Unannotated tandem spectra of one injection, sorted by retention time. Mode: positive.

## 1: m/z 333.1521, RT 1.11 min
weak (≤ 10 %): m/z 80.948 / 287.144
medium (10–30 %): m/z 150.063
strong (30–70 %): m/z 149.059
very strong (> 70 %): m/z 333.151

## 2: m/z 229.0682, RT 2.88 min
weak (≤ 10 %): m/z 54.024 / 69.034 / 79.872 / 84.960 / 104.071 / 159.008 / 177.019 / 187.001 / 212.092
very strong (> 70 %): m/z 229.068

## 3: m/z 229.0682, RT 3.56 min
weak (≤ 10 %): m/z 84.960 / 104.071 / 128.951 / 187.003 / 205.013
medium (10–30 %): m/z 159.008 / 163.940 / 177.018 / 200.092
very strong (> 70 %): m/z 229.069

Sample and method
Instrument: Q Exactive
Study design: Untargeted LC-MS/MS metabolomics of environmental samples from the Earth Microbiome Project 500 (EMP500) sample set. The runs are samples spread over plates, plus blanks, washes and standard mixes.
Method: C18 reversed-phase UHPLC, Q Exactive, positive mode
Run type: blank
Dataset: EMP 500 Metabolomics
